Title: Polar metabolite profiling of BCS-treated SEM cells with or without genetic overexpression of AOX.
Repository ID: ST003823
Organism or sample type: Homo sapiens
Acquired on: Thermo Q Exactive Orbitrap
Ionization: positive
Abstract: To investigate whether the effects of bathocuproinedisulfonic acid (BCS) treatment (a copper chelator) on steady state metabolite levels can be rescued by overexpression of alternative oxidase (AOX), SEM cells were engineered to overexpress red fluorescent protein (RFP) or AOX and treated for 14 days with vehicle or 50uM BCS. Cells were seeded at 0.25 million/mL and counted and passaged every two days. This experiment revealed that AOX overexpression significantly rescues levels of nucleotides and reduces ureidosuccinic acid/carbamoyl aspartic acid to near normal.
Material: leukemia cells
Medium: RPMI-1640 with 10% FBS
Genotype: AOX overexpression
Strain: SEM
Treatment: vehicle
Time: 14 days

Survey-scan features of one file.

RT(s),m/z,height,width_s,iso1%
194,192.086,6.9e4,12,-
194,188.091,6.7e4,31,-
194,242.222,6.6e4,36,-
194,200.091,6.0e4,18,-
194,216.159,4.6e4,27,-
194,191.142,4.5e4,24,-
195,498.878,6.0e5,28,20
195,142.122,3.5e5,30,-
195,136.087,2.6e5,24,-
195,250.093,1.5e5,15,-
195,626.008,1.2e5,13,-
195,472.913,8.1e4,24,-
195,253.081,8.1e4,18,-
195,138.055,8.0e4,78,-
195,142.061,7.1e4,9,-
195,297.106,5.8e4,27,-
195,140.070,5.3e4,31,-
195,293.174,5.0e4,64,-
195,185.044,4.8e4,12,-
195,172.060,4.3e4,6,-
195,294.205,4.3e4,25,-
195,252.996,4.0e4,12,-
195,165.091,3.9e4,35,-
197,188.128,4.2e5,31,11
197,313.102,2.8e5,15,14
197,942.811,1.2e5,21,43
197,125.096,1.2e5,26,-
197,455.176,1.2e5,52,-
197,263.095,8.4e4,16,-
197,286.127,8.0e4,19,-
197,631.023,6.9e4,21,-
197,215.138,6.6e4,33,-
197,279.092,4.8e4,10,-
198,119.089,8.7e4,147,-
198,167.094,8.5e4,16,-
198,148.096,8.5e4,24,-
198,135.080,6.5e4,43,-
200,594.039,3.7e5,16,31
200,164.067,7.8e4,33,-
200,187.071,7.4e4,21,-
200,97.076,7.0e4,18,-
200,159.076,5.8e4,64,-
200,112.075,5.4e4,94,-
200,235.168,5.0e4,54,-
200,932.825,4.7e4,19,-
200,162.076,4.5e4,16,-
200,283.189,4.4e4,44,-
201,172.116,1.7e5,82,-
201,203.175,1.4e5,48,-
201,662.016,1.2e5,25,-
201,154.086,9.7e4,48,-
201,461.205,5.4e4,51,-
201,158.081,4.8e4,34,-
201,400.252,4.6e4,33,-
201,238.089,4.1e4,24,-
203,240.086,4.0e5,18,-
203,239.175,2.0e5,13,-
203,243.111,1.9e5,13,-
203,253.127,1.4e5,36,-
203,461.356,9.9e4,93,-
203,600.058,8.3e4,27,-
203,97.651,7.8e4,18,-
203,293.195,7.0e4,343,-
203,83.085,5.2e4,43,-
203,185.164,4.7e4,28,-
203,205.081,4.6e4,16,-
204,325.101,1.4e5,25,-
204,126.055,9.2e4,25,-
204,227.127,5.0e4,21,-
204,730.015,4.8e4,31,-
204,720.582,4.6e4,13,-
204,384.293,4.1e4,18,-
206,926.817,9.0e4,18,-
206,327.046,8.7e4,13,-
206,272.060,7.9e4,10,-
206,290.122,7.6e4,18,-
206,185.055,6.6e4,7,-
206,279.057,6.0e4,25,-
206,255.097,6.0e4,15,-
206,448.230,5.5e4,66,-
206,914.838,4.9e4,19,-
207,136.061,2.4e5,16,-
207,329.096,1.4e5,16,-
207,139.086,1.4e5,16,-
207,147.076,1.2e5,13,-
207,164.143,7.5e4,109,-
207,533.016,6.5e4,29,-
207,204.122,6.2e4,47,-
207,548.009,5.7e4,21,-
207,84.044,5.2e4,31,-
207,211.132,4.8e4,21,-
207,663.019,3.9e4,9,-
209,241.059,2.3e5,85,-
209,270.102,1.1e5,69,-
209,269.210,1.0e5,147,-
209,187.107,8.8e4,15,-
209,383.215,6.7e4,106,-
209,613.991,6.2e4,21,-
209,134.081,6.1e4,10,-
209,158.190,5.3e4,13,-
209,169.122,5.1e4,9,-
209,326.252,4.8e4,31,-
210,270.315,2.9e5,41,21
210,393.063,1.1e5,15,-
210,482.402,7.4e4,18,-
210,343.003,7.0e4,21,-
210,85.028,6.1e4,22,-
210,121.076,6.0e4,25,-
210,470.897,6.0e4,19,-
210,485.902,5.6e4,22,-
210,206.066,5.0e4,15,-
210,506.254,4.3e4,13,-
210,248.169,4.1e4,28,-
210,71.085,4.0e4,9,-
212,905.887,2.9e5,24,38
212,523.954,2.8e5,28,23
212,894.843,2.8e5,19,37
212,599.054,2.6e5,28,-
212,243.054,1.0e5,79,-
212,97.652,1.0e5,15,-
212,900.851,9.1e4,18,-
212,149.117,8.9e4,53,-
212,100.039,8.6e4,12,-
212,157.071,8.5e4,12,-
212,312.113,8.2e4,72,-
212,758.211,7.2e4,59,-
212,98.984,6.4e4,97,-
212,125.107,6.2e4,16,-
212,267.195,5.9e4,95,-
212,87.044,5.8e4,44,-
212,186.112,5.6e4,19,-
212,457.301,5.5e4,37,-
212,168.084,5.4e4,19,-
212,684.194,5.2e4,66,-
212,116.143,4.4e4,12,-
212,102.068,4.4e4,9,-
212,97.763,4.3e4,7,-
213,532.013,2.7e5,25,-
213,347.143,2.0e5,18,-
213,529.013,1.7e5,12,-
213,306.080,1.6e5,15,-
213,201.086,1.4e5,18,-
213,536.164,1.4e5,103,-
213,169.060,1.2e5,16,-
213,288.070,1.0e5,13,-
213,445.925,9.5e4,10,-
213,97.101,8.8e4,12,-
213,422.975,8.2e4,46,-
213,160.096,6.8e4,96,-
213,186.088,6.4e4,18,-
213,207.158,5.8e4,93,-
213,144.065,5.7e4,24,-
213,400.253,5.4e4,63,-
213,123.091,5.2e4,13,-
213,283.078,5.0e4,57,-
213,252.996,4.4e4,19,-
213,528.909,4.2e4,21,-
215,315.087,1.4e5,18,-
215,271.044,7.0e4,19,-
215,434.332,6.3e4,107,-
215,445.726,6.1e4,10,-
215,759.562,5.2e4,9,-
215,211.071,5.2e4,13,-
215,557.990,5.1e4,22,-
215,73.064,4.8e4,26,-
215,256.226,4.8e4,13,-
216,310.109,1.0e5,98,-
216,284.039,7.0e4,10,-
216,186.076,6.2e4,104,-
218,152.070,4.5e5,15,-
218,381.018,2.6e5,31,-
218,141.065,1.0e5,46,-
218,134.060,8.3e4,10,-
218,164.055,7.0e4,9,-
218,531.406,6.1e4,88,-
218,438.375,6.0e4,44,-
218,311.184,5.5e4,75,-
218,165.065,4.7e4,15,-
218,425.986,4.5e4,19,-
219,302.049,3.8e5,13,15
219,127.086,3.6e5,22,-
219,131.033,1.7e5,9,-
219,269.046,1.1e5,9,-
219,194.084,1.0e5,49,-
219,454.923,8.8e4,21,-
219,157.060,7.7e4,21,-
219,95.060,7.4e4,23,-
219,446.225,7.2e4,13,-
219,294.115,6.6e4,92,-
219,450.965,5.9e4,25,-
219,193.001,5.8e4,25,-
219,202.070,5.8e4,22,-
219,182.065,5.7e4,7,-
219,272.185,5.1e4,76,-
219,261.241,5.0e4,48,-
219,153.065,5.0e4,40,-
219,297.240,5.0e4,70,-
219,459.991,4.8e4,35,-
219,189.122,4.1e4,12,-
220,846.894,4.7e5,19,34
